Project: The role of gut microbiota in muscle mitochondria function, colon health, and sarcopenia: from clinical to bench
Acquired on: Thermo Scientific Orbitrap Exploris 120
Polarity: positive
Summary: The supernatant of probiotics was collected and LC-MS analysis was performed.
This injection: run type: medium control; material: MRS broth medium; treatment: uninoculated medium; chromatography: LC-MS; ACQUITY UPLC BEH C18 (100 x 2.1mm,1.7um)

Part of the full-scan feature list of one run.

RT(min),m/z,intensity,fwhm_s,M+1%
0.67,792.1,1.5e7,5,-
0.67,481.3,1.1e7,5,-
0.67,756.0,9.7e6,5,-
0.68,520.3,2.2e8,4,24
0.68,813.5,2.6e7,5,34
0.68,803.5,1.6e7,7,-
0.68,525.3,1.5e7,4,-
0.68,813.0,1.5e7,7,-
0.68,571.7,1.2e7,5,-
0.68,572.0,1.1e7,5,-
0.68,777.5,1.0e7,3,49
0.68,778.0,8.6e6,6,-
0.70,604.4,2.5e8,5,30
0.70,848.6,1.6e8,7,51
0.70,849.1,1.4e8,6,26
0.70,812.5,1.9e7,7,-
0.71,870.6,1.2e8,11,48
0.71,872.1,2.3e7,12,-
0.71,835.5,2.0e7,9,-
0.71,834.5,1.5e7,11,-
0.71,836.0,1.3e7,4,-
0.71,799.5,1.1e7,7,-
0.72,564.4,2.6e8,5,27
0.72,569.3,1.5e7,5,-
0.72,592.4,9.2e6,5,34
0.73,74.1,1.9e8,3,-
0.73,704.4,8.3e6,3,31
0.74,648.4,2.6e8,6,33
0.74,72.0,1.1e7,6,-
0.75,608.4,2.4e8,5,29
0.75,871.1,1.0e8,11,-
0.75,601.4,2.7e7,11,-
0.75,586.7,1.7e7,9,14
0.75,613.3,1.4e7,5,-
0.75,835.0,1.3e7,10,-
0.75,170.1,1.3e7,7,-
0.75,869.6,1.1e7,13,-
0.75,858.1,1.0e7,11,-
0.75,587.1,1.0e7,8,-
0.75,870.1,9.3e6,8,-
0.76,601.1,2.9e7,12,24
0.76,586.4,1.9e7,9,24
0.77,355.2,9.0e6,5,-
0.78,692.4,2.4e8,7,34
0.78,601.7,1.6e7,11,-
0.78,76.9,1.1e7,6,-
0.81,892.6,1.0e8,12,48
0.81,893.1,9.2e7,11,24
0.81,184.1,1.7e7,5,20
0.81,857.6,1.5e7,11,-
0.81,856.6,1.3e7,12,-
0.81,879.1,9.8e6,9,86
0.82,652.4,1.6e8,7,36
0.82,914.6,6.7e7,9,55
0.82,915.1,6.3e7,9,26
0.82,857.1,1.2e7,11,-
0.82,878.6,1.0e7,11,-
0.82,879.6,1.0e7,12,-
0.83,736.4,1.9e8,7,37
0.83,199.1,4.3e7,5,11
0.84,377.2,7.5e7,7,10
0.84,377.7,2.9e7,7,-
0.84,368.7,1.9e7,7,-
0.86,901.6,9.2e6,12,33
0.87,616.4,2.0e7,14,-
0.88,399.7,5.7e7,9,-
0.88,630.4,3.8e7,11,23
0.88,615.7,3.8e7,14,22
0.88,630.7,3.7e7,10,-
0.88,616.1,3.5e7,15,12
0.88,357.2,3.3e7,7,-
0.88,631.1,2.3e7,11,-
0.88,348.7,1.2e7,7,-
0.88,357.7,1.1e7,7,-
0.89,696.4,1.3e8,7,33
0.89,780.5,1.1e8,7,36
0.89,937.1,3.8e7,11,25
0.89,936.6,3.6e7,12,70
0.89,390.7,1.9e7,8,-
0.89,276.1,1.1e7,6,-
0.89,391.2,9.4e6,9,-
0.91,399.2,1.4e8,9,11
0.91,167.1,2.0e7,7,8
0.92,212.1,1.3e7,5,-
0.93,181.1,2.3e7,6,-
0.93,195.1,1.5e7,5,-
0.94,245.1,1.0e8,6,10
0.95,379.2,8.1e7,7,8
0.95,379.7,3.0e7,7,-
0.95,185.1,2.6e7,5,-
0.96,235.1,1.5e8,2,-
0.96,824.5,4.9e7,11,38
0.96,740.5,4.8e7,9,40
0.96,170.1,1.5e7,4,-
0.97,421.3,1.6e8,9,12
0.97,421.8,6.3e7,9,-
0.97,370.7,1.6e7,9,-
0.97,412.7,1.4e7,8,-
1.01,111.0,1.9e8,3,6
1.01,83.0,4.8e7,3,4
1.01,476.3,4.3e7,3,-
1.01,498.3,2.2e7,3,-
1.01,476.8,1.8e7,3,-
1.01,456.3,1.3e7,3,-
1.02,829.4,1.0e7,3,36
1.04,235.1,9.6e8,5,12
1.04,251.1,6.8e7,6,13
1.05,401.3,6.8e7,9,-
1.06,285.1,1.4e7,7,17
1.11,443.8,7.3e7,9,5
1.11,868.5,2.9e7,9,41
1.11,401.8,2.5e7,9,-
1.11,784.5,2.4e7,9,44
1.11,959.1,2.3e7,15,29
1.11,981.1,1.4e7,15,27
1.12,443.3,1.6e8,9,14
1.12,645.4,3.6e7,20,-
1.12,645.1,3.4e7,22,27
1.12,660.1,3.2e7,17,9
1.12,659.8,3.2e7,17,26
1.12,958.6,2.3e7,15,58
1.12,660.4,2.1e7,17,-
1.12,645.8,2.1e7,22,-
1.12,692.4,1.2e7,8,35
1.14,212.1,1.1e7,5,12
1.18,423.3,5.5e7,10,12
1.18,423.8,2.5e7,10,6
1.19,215.1,1.7e7,5,9
1.19,912.5,1.3e7,10,41
1.19,828.5,1.1e7,9,-
1.22,465.3,1.2e8,11,16
1.22,465.8,6.1e7,11,7
1.22,245.1,2.4e7,5,-
1.23,675.1,1.4e7,15,-
1.24,136.1,2.0e7,3,-
1.27,487.3,6.1e7,13,16
1.27,445.3,3.5e7,11,12
1.27,237.1,3.2e7,6,12
1.27,445.8,1.5e7,10,8
1.27,165.1,1.3e7,6,9
1.28,136.1,6.1e7,5,5
1.28,487.8,2.9e7,13,-
1.28,980.6,1.3e7,35,65
1.29,872.5,9.6e6,7,44
1.33,199.1,8.5e6,5,-
1.34,956.6,1.3e7,8,49
1.34,780.5,8.5e6,11,45
1.36,104.1,1.7e7,3,-
1.38,219.1,9.9e6,5,8
1.43,1002.6,1.2e7,23,64
1.43,1003.2,1.0e7,17,37
1.43,1025.2,8.2e6,13,-
1.44,137.0,3.5e7,6,5
1.44,227.1,3.2e7,5,9
1.44,467.8,8.1e6,10,-
1.45,114.1,3.1e8,5,4
1.46,467.3,1.5e7,15,-
1.47,509.3,3.9e7,12,19
1.47,509.8,2.0e7,11,-
1.47,404.1,1.1e7,5,21
1.48,268.1,7.0e8,7,10
1.54,74.1,1.1e7,9,-
1.56,489.3,1.4e7,11,20
1.57,531.3,3.5e7,8,20
1.57,279.2,2.6e7,6,17
1.57,531.8,1.8e7,9,13
1.57,443.3,1.8e7,9,14
1.57,443.8,8.2e6,12,9
1.58,674.4,2.5e7,10,33
1.59,674.8,2.6e7,11,12
1.59,675.1,1.5e7,13,-
1.60,229.1,1.0e7,5,20
1.60,1003.2,8.5e6,4,25
1.63,74.1,8.6e6,17,-
1.65,511.3,8.4e6,11,18
1.66,689.5,2.7e7,11,-
1.66,689.1,2.6e7,11,26
1.66,553.3,2.0e7,8,20
1.66,465.3,1.8e7,11,17
1.66,689.8,1.6e7,11,-
1.66,553.8,1.2e7,9,-
1.70,703.8,2.2e7,16,33
1.70,704.1,2.2e7,16,13
1.70,704.5,1.5e7,15,7
1.71,235.1,1.7e8,5,12
1.72,166.1,1.1e7,5,6
1.77,718.8,1.9e7,17,-
1.77,718.5,1.8e7,15,36
1.77,575.3,1.4e7,9,21
1.77,719.1,1.3e7,12,-
1.79,265.2,4.0e7,5,15
1.80,245.2,7.9e7,8,13
1.80,283.1,8.9e6,5,11
1.81,261.1,3.7e7,5,9
1.84,733.5,1.6e7,9,-
1.84,733.1,1.5e7,8,38
1.84,509.3,1.2e7,9,22
1.84,733.8,1.1e7,8,6
1.84,102.1,9.4e6,31,-
1.84,597.4,8.0e6,7,22
